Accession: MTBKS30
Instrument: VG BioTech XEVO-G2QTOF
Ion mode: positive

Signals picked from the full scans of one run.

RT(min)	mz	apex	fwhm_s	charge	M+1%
6.70	158.964	5.3e2	1	-	-
6.70	767.413	4.2e2	2	-	-
6.70	787.319	6.8e2	1	1	40
6.71	90.506	3.3e2	1	-	-
6.71	691.362	3.1e2	1	-	-
6.71	441.301	4.4e2	2	-	-
6.71	767.401	5.6e2	1	-	-
6.72	153.129	3.3e2	0	-	-
6.72	255.211	3.2e2	2	-	-
6.72	184.988	3.1e2	2	-	-
6.72	169.086	7.7e2	3	-	-
6.72	750.399	4.1e2	1	-	-
6.73	787.336	5.7e2	3	-	-
6.73	766.383	5.1e2	1	-	-
6.73	128.949	3.2e2	1	-	-
6.75	139.988	3.3e2	3	-	-
6.78	110.019	4.8e2	3	-	-
6.79	283.166	4.6e2	3	-	-
6.80	283.170	3.5e2	1	-	-
6.80	110.024	4.7e2	1	-	-
6.80	184.986	3.2e2	1	-	-
6.82	184.984	3.8e2	2	-	-
6.83	453.260	4.5e2	1	-	-
6.83	90.505	3.7e2	1	-	-
6.83	469.254	3.8e2	1	-	-
6.83	453.269	4.1e2	2	1	41
6.83	453.254	3.4e2	2	-	-
6.83	153.127	3.3e2	2	-	-
6.84	228.202	4.8e2	1	-	-
6.84	269.185	3.1e2	1	-	-
6.84	111.522	3.1e2	1	-	-
6.84	169.084	3.6e2	0	-	-
6.85	267.176	3.8e2	3	-	-
6.85	228.198	7.4e2	1	-	-
6.86	437.267	3.9e2	1	-	-
6.86	211.170	3.4e2	2	-	-
6.86	425.298	6.6e2	2	-	-
6.86	265.162	8.4e2	1	-	-
6.86	453.261	3.2e2	1	-	-
6.87	691.372	4.8e2	2	-	-
6.87	305.115	3.5e2	1	-	-
6.87	505.302	6.5e2	1	1	25
6.87	751.394	4.4e2	2	1	54
6.87	266.170	4.2e2	1	-	-
6.87	1013.499	7.7e2	1	-	-
6.87	976.529	7.1e2	1	-	-
6.87	955.533	6.7e2	0	-	-
6.87	434.226	4.6e2	1	-	-
6.88	452.255	4.6e2	1	-	-
6.88	1018.577	5.1e2	2	-	-
6.88	285.106	4.6e2	4	-	-
6.88	516.727	4.4e2	1	-	-
6.88	996.542	4.0e2	2	-	-
6.88	267.129	3.2e2	1	-	-
6.88	995.523	8.1e2	2	-	-
6.88	434.247	6.7e2	1	1	38
6.88	749.383	3.2e2	1	2	107
6.88	938.526	3.2e2	1	-	-
6.88	274.620	6.8e2	1	-	-
6.88	247.147	4.0e2	3	-	-
6.88	211.170	3.8e2	2	-	-
6.88	453.253	3.3e2	2	-	-
6.89	304.619	4.6e2	1	-	-
6.89	749.371	4.6e2	1	2	75
6.89	498.752	3.6e2	2	-	-
6.89	1003.497	4.6e2	2	1	32
6.89	497.224	3.9e2	1	-	-
6.89	992.484	3.7e2	1	-	-
6.89	516.733	4.5e2	0	2	31
6.89	285.102	3.9e2	1	-	-
6.89	506.742	6.3e2	1	-	-
6.89	173.095	6.2e2	1	-	-
6.89	171.078	6.1e2	1	-	-
6.89	281.151	3.9e2	2	-	-
6.89	305.118	5.3e2	1	-	-
6.89	757.359	5.2e2	1	2	64
6.89	634.323	4.6e2	1	-	-
6.89	171.084	4.4e2	1	-	-
6.89	992.998	4.3e2	2	2	72
6.89	741.899	3.1e2	1	-	-
6.90	158.962	5.0e2	2	-	-
6.90	498.254	4.5e2	3	-	-
6.90	416.227	3.1e2	1	-	-
6.90	1014.491	5.7e2	2	-	-
6.90	749.873	4.5e2	3	2	57
6.90	515.729	7.9e2	2	2	103
6.90	996.499	6.8e2	2	-	-
6.90	1002.989	6.3e2	3	-	-
6.90	283.628	5.1e2	1	-	-
6.90	507.220	3.3e2	2	-	-
6.90	977.545	3.1e2	3	-	-
6.90	1018.592	6.9e2	1	-	-
6.90	497.215	6.1e2	1	-	-
6.90	757.853	3.8e2	1	-	-
6.90	760.369	3.3e2	1	-	-
6.90	956.518	7.0e2	1	1	38
6.90	990.560	5.3e2	1	1	52
6.91	530.307	5.9e2	4	-	-
6.91	274.617	5.2e2	1	-	-
6.91	171.081	5.0e2	1	1	19
6.91	757.863	4.3e2	1	-	-
6.91	938.535	3.5e2	1	-	-
6.91	171.090	3.4e2	1	-	-
6.91	305.116	5.5e2	1	2	55
6.91	497.717	4.3e2	1	-	-
6.91	124.083	3.4e2	3	-	-
6.91	955.550	3.2e2	1	-	-
6.91	1001.503	5.0e2	1	-	-
6.91	126.099	4.8e2	3	-	-
6.91	757.373	3.7e2	1	-	-
6.91	169.977	3.4e2	3	-	-
6.91	996.516	6.3e2	4	-	-
6.91	514.228	4.9e2	2	-	-
6.91	173.098	4.6e2	1	-	-
6.91	757.355	4.5e2	1	-	-
6.91	985.508	3.3e2	2	-	-
6.91	509.241	3.1e2	1	-	-
6.91	634.319	3.7e2	1	-	-
6.92	173.092	4.3e2	1	-	-
6.92	509.259	3.6e2	3	1	51
6.92	181.122	4.2e2	2	-	-
6.92	211.167	3.8e2	3	-	-
6.92	526.236	5.1e2	1	-	-
6.92	283.626	4.2e2	2	-	-
6.92	938.526	3.5e2	1	-	-
6.92	305.120	5.4e2	1	-	-
6.92	516.221	4.6e2	1	-	-
6.92	938.508	4.2e2	1	-	-
6.93	193.157	3.3e2	1	-	-
6.93	759.847	3.1e2	1	-	-
6.93	1018.593	3.7e2	2	-	-
6.94	452.251	6.5e2	1	-	-
6.94	433.230	5.1e2	2	-	-
6.94	452.264	3.3e2	2	-	-
6.94	302.186	3.1e2	1	-	-
6.95	434.240	3.3e2	1	-	-
6.95	147.929	3.1e2	1	-	-
6.95	996.514	3.1e2	1	-	-
6.95	526.222	3.3e2	1	-	-
6.96	158.153	6.9e2	3	-	-
6.96	530.321	3.1e2	1	-	-
6.96	184.985	3.1e2	1	-	-
6.97	265.160	4.2e2	1	-	-
6.97	265.163	3.5e2	1	-	-
6.98	283.163	4.1e2	1	-	-
6.98	470.257	3.1e2	1	-	-
6.98	504.294	6.2e2	1	-	-
6.98	301.176	3.2e2	1	-	-
7.00	471.272	3.4e2	1	1	35
7.00	158.960	7.1e2	2	-	-
7.00	469.265	5.2e2	1	-	-
7.01	184.986	4.6e2	4	-	-
7.01	435.254	3.6e2	1	-	-
7.01	90.507	3.1e2	2	-	-
7.01	90.505	3.1e2	4	-	-
7.01	110.020	4.2e2	2	-	-
7.01	488.306	3.6e2	1	-	-
7.01	169.976	3.2e2	2	-	-
7.02	488.299	3.5e2	1	-	-
7.02	516.337	3.1e2	2	-	-
7.02	435.250	4.1e2	2	1	45
7.03	267.176	4.9e2	3	-	-
7.04	139.988	3.7e2	1	-	-
7.05	110.018	4.2e2	1	-	-
7.06	111.521	3.1e2	2	-	-
7.08	158.964	5.3e2	1	-	-
7.10	90.507	3.1e2	3	-	-
7.14	184.986	5.0e2	4	-	-
7.15	110.018	3.4e2	3	-	-
7.16	158.963	5.5e2	2	-	-
7.17	171.099	3.2e2	1	-	-
7.17	184.987	3.2e2	1	-	-
7.17	283.169	4.3e2	1	-	-
7.17	301.182	3.4e2	2	-	-
7.18	169.974	3.3e2	1	-	-
7.18	171.101	3.5e2	2	-	-
7.20	184.984	4.9e2	6	-	-
7.20	451.252	4.9e2	1	-	-
7.21	507.217	7.3e2	1	1	26
7.21	452.259	3.1e2	1	-	-
7.22	415.228	6.4e2	1	1	40
7.22	507.200	4.6e2	1	-	-
7.22	111.521	3.4e2	3	-	-
7.24	514.328	5.3e2	1	-	-
7.24	128.953	3.3e2	0	-	-
7.24	507.225	5.0e2	1	-	-
7.24	452.252	5.4e2	2	-	-
7.24	434.243	8.3e2	1	-	-
7.26	507.199	5.2e2	1	-	-
7.26	434.236	6.3e2	1	-	-
7.26	163.039	3.6e2	1	-	-
7.27	486.299	3.4e2	1	-	-
7.31	142.127	3.1e2	1	-	-
7.32	139.988	3.8e2	5	-	-
7.32	283.170	3.2e2	2	-	-
7.33	169.976	3.4e2	1	-	-
7.34	90.507	3.8e2	1	-	-
7.35	128.950	3.8e2	1	-	-
7.36	111.521	3.9e2	1	-	-
7.37	267.174	4.7e2	1	-	-
